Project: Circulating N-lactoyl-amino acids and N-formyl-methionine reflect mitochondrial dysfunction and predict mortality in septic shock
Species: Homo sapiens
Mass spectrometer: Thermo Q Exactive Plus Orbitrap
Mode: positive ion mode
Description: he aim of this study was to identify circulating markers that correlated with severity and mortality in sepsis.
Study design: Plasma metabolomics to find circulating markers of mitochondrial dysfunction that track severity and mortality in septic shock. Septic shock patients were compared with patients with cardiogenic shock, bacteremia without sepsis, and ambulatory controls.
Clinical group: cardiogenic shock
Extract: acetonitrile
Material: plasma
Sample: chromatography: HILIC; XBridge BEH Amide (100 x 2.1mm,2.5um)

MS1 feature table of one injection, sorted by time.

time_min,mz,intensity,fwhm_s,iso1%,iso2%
2.36,238.107,3.6e4,22,-,-
2.38,508.375,8.7e5,15,32,-
2.38,302.232,2.1e5,32,-,-
2.38,338.232,1.8e5,29,-,-
2.38,945.653,1.5e5,11,70,-
2.38,134.081,1.0e5,10,-,-
2.38,119.086,9.1e4,22,-,-
2.38,388.306,8.4e4,32,-,-
2.38,194.081,6.8e4,18,-,-
2.38,416.337,4.5e4,19,-,-
2.38,595.349,4.3e4,12,-,-
2.38,197.001,4.2e4,7,-,-
2.38,314.224,3.5e4,20,-,-
2.40,540.365,1.9e5,36,35,-
2.40,147.076,7.4e4,9,-,-
2.40,251.077,6.6e4,11,-,-
2.40,106.086,5.8e4,9,-,-
2.40,318.254,4.1e4,12,-,-
2.40,202.994,4.1e4,16,-,-
2.42,495.379,8.1e5,10,-,-
2.42,967.635,4.1e5,11,65,22
2.42,504.308,1.9e5,13,-,-
2.42,129.066,1.7e5,10,-,-
2.42,305.186,1.4e5,21,-,-
2.42,274.183,1.4e5,21,-,-
2.42,180.102,1.2e5,22,-,-
2.42,293.186,8.8e4,15,-,-
2.42,219.088,8.7e4,11,-,-
2.42,524.275,8.5e4,19,-,-
2.42,199.180,6.3e4,67,-,-
2.42,983.608,5.5e4,9,-,-
2.42,137.046,5.5e4,12,-,-
2.42,484.364,5.3e4,22,-,-
2.42,336.217,5.3e4,30,-,-
2.42,414.322,5.1e4,30,-,-
2.42,102.055,4.8e4,37,-,-
2.42,118.069,4.3e4,55,-,-
2.44,130.086,2.3e5,20,-,-
2.44,148.097,1.8e5,9,-,-
2.44,104.992,1.2e5,19,-,-
2.44,452.277,1.0e5,35,-,-
2.44,532.280,8.7e4,11,-,-
2.44,293.036,5.8e4,15,-,-
2.44,585.262,5.8e4,48,-,-
2.44,95.024,4.2e4,12,-,-
2.46,454.292,5.0e5,32,-,-
2.46,114.091,4.9e5,43,-,-
2.46,516.299,4.5e5,43,29,-
2.46,498.288,2.6e5,43,31,-
2.46,480.278,1.7e5,42,38,-
2.46,462.267,1.6e5,42,-,-
2.46,109.032,1.2e5,7,-,-
2.46,500.275,9.7e4,15,28,-
2.46,145.097,9.0e4,10,-,-
2.46,168.066,7.7e4,12,-,-
2.46,363.239,6.6e4,23,-,-
2.46,112.051,4.4e4,11,-,-
2.46,132.081,4.2e4,12,-,-
2.48,478.293,8.9e5,29,27,-
2.48,312.217,4.2e5,55,-,-
2.48,490.291,1.2e5,15,-,-
2.48,965.617,7.8e4,14,64,-
2.48,129.102,7.4e4,10,-,-
2.48,85.028,5.9e4,11,-,-
2.48,155.154,5.6e4,16,-,-
2.48,506.264,4.8e4,12,-,-
2.48,939.602,3.7e4,11,-,-
2.50,96.044,1.3e5,15,-,-
2.52,304.019,8.1e4,19,-,-
2.52,327.168,3.6e4,10,-,-
2.54,167.079,8.0e4,9,-,-
2.56,218.007,6.2e4,19,-,-
2.58,121.072,1.2e6,11,2,-
2.58,305.157,2.3e5,15,15,-
2.58,283.175,4.4e4,17,-,-
2.61,111.020,5.7e4,12,-,-
2.63,172.040,6.7e5,11,6,6
2.63,86.060,5.9e5,15,5,-
2.63,102.066,2.7e5,12,-,-
2.63,90.037,5.3e4,14,-,-
2.63,188.014,4.2e4,10,-,-
2.63,132.048,4.1e4,12,-,-
2.63,95.060,3.6e4,30,-,-
2.65,150.058,5.8e5,15,-,-
2.65,113.071,2.1e5,12,-,-
2.65,85.028,1.0e5,38,-,-
2.65,554.255,5.7e4,36,32,-
2.65,576.236,4.5e4,36,32,-
2.65,180.088,4.2e4,14,-,-
2.67,208.112,4.1e4,14,-,-
2.67,562.347,3.6e4,25,-,-
2.69,265.116,4.1e4,38,-,-
2.69,195.116,4.0e4,15,-,-
2.71,291.253,8.4e4,16,-,-
2.71,211.119,4.9e4,15,-,-
2.73,300.217,2.2e5,28,18,-
2.73,167.093,2.1e5,15,15,-
2.73,303.148,4.0e4,12,-,-
2.75,267.077,7.0e4,15,-,-
2.75,356.243,3.6e4,46,-,-
2.77,142.061,1.3e5,14,-,-
2.77,235.119,9.9e4,14,16,-
2.77,146.081,8.9e4,12,-,-
2.77,510.259,8.5e4,40,-,-
2.77,312.207,5.4e4,28,-,-
2.77,198.149,3.5e4,21,-,-
2.79,128.082,6.3e5,10,5,-
2.81,245.095,7.7e4,15,-,-
2.83,140.082,2.4e5,16,8,-
2.83,322.122,6.0e4,21,-,-
2.83,154.097,5.5e4,12,-,-
2.83,212.103,5.4e4,10,-,-
2.83,987.595,5.2e4,36,-,-
2.83,162.058,4.5e4,28,-,-
2.85,132.987,2.0e5,15,-,-
2.85,271.165,1.9e5,33,-,-
2.85,358.259,1.5e5,38,22,-
2.85,135.997,1.4e5,16,-,-
2.85,585.269,1.3e5,20,31,-
2.85,224.029,1.3e5,21,-,-
2.85,313.219,1.0e5,52,18,-
2.85,139.988,9.4e4,24,-,-
2.85,538.350,7.4e4,19,35,-
2.85,491.275,7.3e4,23,-,-
2.85,290.230,7.1e4,27,-,-
2.85,167.074,6.8e4,10,-,-
2.85,433.222,6.6e4,27,-,-
2.85,261.131,5.2e4,11,-,-
2.85,248.168,4.7e4,23,-,-
2.85,498.317,4.1e4,26,-,-
2.85,150.128,4.1e4,17,-,-
2.85,463.270,4.1e4,41,-,-
2.85,229.143,4.0e4,25,-,-
2.87,202.086,3.8e4,22,-,-
2.89,118.065,8.8e4,23,-,-
2.91,151.061,6.1e5,4,-,-
2.91,180.065,2.7e5,22,11,-
2.91,360.274,1.2e5,28,25,-
2.91,142.159,1.2e5,11,-,-
2.91,455.204,6.2e4,19,-,-
2.91,477.213,5.0e4,21,-,-
2.91,478.279,4.0e4,12,-,-
2.91,290.269,3.5e4,23,-,-
2.93,538.281,3.3e5,40,28,-
2.93,105.034,2.4e5,23,-,-
2.93,560.263,1.2e5,35,32,-
2.93,143.082,1.2e5,16,-,-
2.93,108.056,6.7e4,22,-,-
2.93,195.076,5.8e4,15,-,-
2.93,490.207,5.6e4,21,-,-
2.93,174.055,4.8e4,17,-,-
2.96,256.300,2.0e5,77,16,-
2.96,230.140,7.9e4,49,-,-
2.96,107.967,7.8e4,32,-,-
2.96,187.108,4.6e4,12,-,-
2.96,490.275,4.3e4,19,-,-
2.96,487.193,4.2e4,16,-,-
2.96,247.107,4.1e4,14,-,-
2.96,110.071,4.1e4,37,-,-
2.96,988.598,3.6e4,36,-,-
2.98,154.061,8.6e5,7,8,-
2.98,534.315,3.4e5,19,51,11
2.98,166.072,2.4e5,14,-,-
2.98,215.070,1.4e5,10,-,-
2.98,550.290,8.7e4,33,-,-
2.98,315.134,6.5e4,28,-,-
2.98,135.092,4.3e4,12,-,-
2.98,89.071,4.0e4,59,-,-
2.98,100.039,3.9e4,21,-,-
2.98,218.118,3.8e4,7,-,-
3.00,308.085,8.2e5,12,13,-
3.00,286.103,7.1e5,12,12,-
3.00,324.059,4.5e5,12,12,6
3.00,141.139,1.8e5,10,-,-
3.00,293.147,1.3e5,30,-,-
3.00,245.186,8.1e4,23,-,-
3.00,757.399,6.6e4,11,41,-
3.00,605.236,6.0e4,17,-,-
3.00,214.073,4.1e4,9,-,-
3.00,140.053,4.0e4,7,-,-
3.00,375.098,3.9e4,40,-,-
3.02,467.348,1.1e6,47,28,5
3.02,414.148,9.1e5,22,23,2
3.02,495.379,7.5e5,20,29,-
3.02,193.097,7.3e5,11,10,-
3.02,305.086,7.3e5,11,12,-
3.02,283.104,6.9e5,11,11,-
3.02,488.277,6.7e5,38,26,-
3.02,921.617,2.8e5,31,50,19
3.02,321.059,2.3e5,12,13,-
3.02,509.378,2.1e5,17,19,-
3.02,479.229,1.9e5,24,28,-
3.02,136.062,1.7e5,12,-,-
3.02,359.124,1.6e5,23,-,-
3.02,899.635,1.5e5,41,59,21
3.02,386.124,7.8e4,20,-,-
3.02,665.245,7.1e4,17,45,-
3.02,220.108,6.6e4,23,-,-
3.02,470.287,6.4e4,35,-,-
3.02,317.056,6.3e4,30,-,-
3.02,571.395,4.2e4,25,-,-
3.02,149.071,4.2e4,22,-,-
3.02,430.295,4.0e4,37,-,-
3.02,510.319,3.9e4,22,-,-
3.02,202.180,3.9e4,9,-,-
3.02,87.055,3.7e4,58,-,-
3.04,199.001,4.8e5,27,7,39
3.04,494.285,4.1e5,30,31,7
3.04,341.157,3.1e5,11,13,-
3.04,145.076,1.2e5,14,-,-
3.04,478.197,9.2e4,17,-,-
3.04,943.599,9.1e4,27,51,-
3.04,257.149,8.1e4,11,-,-
3.04,175.054,8.1e4,11,-,-
3.04,157.975,8.0e4,26,-,-
3.04,312.116,7.8e4,9,-,-
3.04,101.071,7.4e4,53,-,-
3.04,174.998,6.7e4,15,-,-
3.04,246.108,6.4e4,10,-,-
3.04,181.061,5.9e4,11,-,-
3.04,430.162,5.9e4,24,-,-
3.04,288.088,5.8e4,22,-,-
3.04,344.156,5.2e4,12,-,-
3.04,243.134,5.1e4,22,-,-
3.04,279.132,4.8e4,10,-,-
3.04,289.071,4.4e4,20,-,-
3.04,436.130,4.2e4,24,-,-
3.04,334.138,3.7e4,22,-,-
3.04,330.097,3.7e4,20,-,-
3.06,122.081,5.2e5,23,5,-
3.06,75.055,1.6e5,28,-,-
3.06,128.953,1.3e5,25,-,-
3.06,286.188,1.1e5,10,-,-
3.06,144.927,4.6e4,30,-,-
3.06,231.084,3.6e4,9,-,-
3.08,104.992,1.7e5,16,-,-
3.08,608.342,1.6e5,6,32,-
3.08,441.124,4.3e4,5,-,-
3.08,98.071,4.0e4,59,-,-
3.10,175.002,8.8e5,6,-,-
3.10,295.066,3.5e5,5,-,-
3.10,174.103,3.4e5,9,9,-
3.10,235.108,1.4e5,6,-,-
3.10,181.010,1.2e5,5,-,-
3.10,586.360,1.1e5,7,-,-
3.10,308.183,1.1e5,12,-,-
3.10,200.054,1.1e5,6,-,-
3.12,182.104,6.2e5,5,-,-
3.12,247.144,4.5e5,14,20,-
3.12,273.084,1.4e5,5,-,-
3.12,379.193,1.3e5,7,-,-
3.12,195.099,1.1e5,7,-,-
3.12,226.068,7.7e4,5,-,-
3.12,552.244,6.8e4,6,-,-
3.12,664.289,5.9e4,5,-,-
3.12,289.041,5.7e4,6,-,-
3.12,452.229,5.5e4,30,-,-
3.12,120.044,5.2e4,16,-,-
3.12,111.092,5.1e4,65,-,-
3.12,373.273,3.7e4,6,-,-
3.14,138.043,3.7e5,6,-,-
3.14,257.113,3.5e5,13,-,-
3.14,325.017,2.6e5,6,-,-
3.14,125.071,2.1e5,32,-,-
3.14,190.050,1.9e5,26,-,-
3.14,138.055,1.4e5,5,-,-
3.14,111.055,1.1e5,21,-,-
3.14,337.142,8.4e4,25,-,-
3.14,186.076,8.0e4,6,-,-
3.14,136.112,4.9e4,9,-,-
3.16,563.380,5.5e5,6,39,-
3.16,396.162,2.7e5,6,-,-
3.16,137.051,2.6e5,11,-,-
3.16,267.059,2.5e5,5,-,-
3.16,96.922,1.9e5,8,-,-
3.16,399.162,1.2e5,5,-,-
3.16,188.071,7.1e4,11,-,-
3.18,245.077,6.9e5,7,-,-
3.18,80.948,5.6e5,14,-,-
3.18,82.945,1.7e5,8,-,-
3.18,251.102,1.7e5,7,-,-
3.18,158.118,1.4e5,5,-,-
3.18,384.224,1.1e5,5,-,-
3.18,562.276,1.0e5,5,-,-
3.20,332.243,7.2e5,15,-,-
3.20,370.172,4.4e5,10,-,-
3.20,274.201,3.5e5,16,-,-
3.20,113.404,2.5e5,3,-,-
3.20,288.207,2.3e5,16,-,-
3.20,193.163,2.3e5,6,-,-
3.22,152.022,5.8e5,9,-,-
3.22,371.167,4.2e5,12,-,-
3.22,86.071,2.6e5,6,-,-
3.24,114.053,1.1e6,14,-,-
3.24,100.076,8.7e5,13,-,-
3.24,155.093,2.3e5,12,-,-
3.24,307.065,1.8e5,6,-,-
3.24,71.048,1.8e5,11,-,-
3.24,258.108,1.6e5,12,-,-
3.24,82.053,1.0e5,15,-,-
3.26,115.072,9.7e5,11,-,-
3.26,339.141,4.3e5,12,-,-
3.26,112.050,4.2e5,11,-,-
3.28,333.246,2.0e5,13,-,-
3.28,302.196,1.4e5,13,-,-
3.28,173.123,1.2e5,9,-,-
3.28,105.034,1.1e5,14,-,-
3.30,86.071,3.9e5,8,-,-
3.32,114.733,5.5e5,12,-,-
3.32,113.405,5.4e5,12,-,-
3.32,124.087,4.1e5,75,-,-
3.32,279.131,3.8e5,7,-,-
3.32,284.185,3.8e5,14,-,-
3.32,226.082,2.9e5,12,-,-
3.32,330.227,2.4e5,14,-,-
3.32,79.227,9.7e4,12,-,-
3.32,230.140,9.0e4,17,-,-
3.34,99.043,3.0e5,14,-,-
3.34,167.069,1.0e5,8,-,-
3.34,547.304,8.4e4,6,-,-
3.36,255.145,2.9e5,7,-,-
3.37,312.130,4.5e5,11,-,-
3.37,240.071,7.8e4,20,-,-
3.40,426.321,3.0e5,16,26,-
3.40,272.186,2.4e5,12,-,-
3.40,229.082,2.2e5,10,-,-
3.40,180.088,1.6e5,10,-,-
3.40,137.071,1.4e5,37,-,-
3.40,133.050,1.3e5,7,-,-
3.40,496.340,1.1e5,7,-,-
3.40,378.177,8.5e4,6,-,-
3.40,248.128,8.3e4,7,-,-
3.40,256.821,5.9e4,7,-,-
3.40,243.128,5.4e4,7,-,-
3.40,285.123,4.4e4,12,-,-
3.42,115.050,1.2e6,10,-,-
3.42,160.133,3.6e5,10,-,-
3.42,114.128,1.7e5,10,-,-
3.42,122.096,1.3e5,11,-,-
3.42,194.070,5.8e4,22,-,-
3.42,373.273,5.0e4,9,-,-
3.44,157.061,8.2e4,9,-,-
3.44,211.071,7.5e4,9,-,-
3.44,127.087,4.0e4,38,-,-
3.46,125.164,5.8e5,5,-,-
3.46,175.054,2.2e5,10,-,-
3.46,585.270,1.3e5,7,-,-
3.46,83.086,7.4e4,5,-,-
3.46,152.057,7.1e4,7,-,-
3.46,122.024,5.9e4,6,-,-
3.46,206.067,4.2e4,36,-,-
3.46,194.102,3.8e4,15,-,-
3.46,174.149,3.8e4,9,-,-
3.46,118.069,3.6e4,35,-,-
3.48,139.050,2.7e5,12,-,-
3.48,219.076,2.4e5,14,15,-
3.48,181.061,2.1e5,12,-,-
3.48,179.147,1.5e5,5,-,-
3.48,257.150,1.1e5,11,-,-
3.48,159.051,8.3e4,8,-,-
3.48,223.071,7.2e4,9,-,-
3.48,233.128,3.5e4,9,-,-
3.50,259.093,2.9e5,9,11,-
3.50,121.040,1.1e5,13,-,-
3.50,127.073,8.9e4,9,-,-
3.50,214.090,4.7e4,14,-,-
3.50,128.144,4.7e4,6,-,-
3.50,206.102,3.9e4,8,-,-
3.50,224.128,3.6e4,11,-,-
3.52,665.245,9.8e4,6,-,-
3.52,377.145,6.6e4,11,-,-
3.52,164.092,6.2e4,10,-,-
3.52,151.087,4.9e4,5,-,-
3.54,126.066,6.8e5,6,6,-
3.54,258.170,3.0e5,14,13,-
3.54,154.072,2.8e5,10,-,-
3.54,603.293,2.6e5,5,-,-
3.54,102.128,2.1e5,9,-,-
3.54,621.303,1.9e5,5,-,-
3.54,133.032,1.3e5,10,-,-
3.54,79.672,8.2e4,11,-,-
3.54,638.330,6.5e4,5,-,-
3.54,99.044,3.8e4,23,-,-
3.56,163.042,5.5e5,10,7,-
3.56,298.115,2.9e5,10,12,-
3.56,285.027,5.6e4,9,-,-
3.56,466.243,4.6e4,13,-,-
3.56,449.217,4.6e4,11,-,-
3.58,197.129,2.5e5,11,11,-
3.58,158.118,2.3e5,10,12,-
3.58,182.067,1.0e5,9,-,-
3.58,112.112,7.8e4,11,-,-
3.58,227.175,6.9e4,8,-,-
3.58,705.840,5.6e4,9,-,-
3.58,244.093,5.5e4,8,-,-
3.58,207.049,4.8e4,10,-,-
3.58,713.094,4.1e4,15,-,-
3.60,112.051,1.8e5,10,-,-
3.60,876.070,7.3e4,27,-,-
3.60,192.105,6.4e4,9,-,-
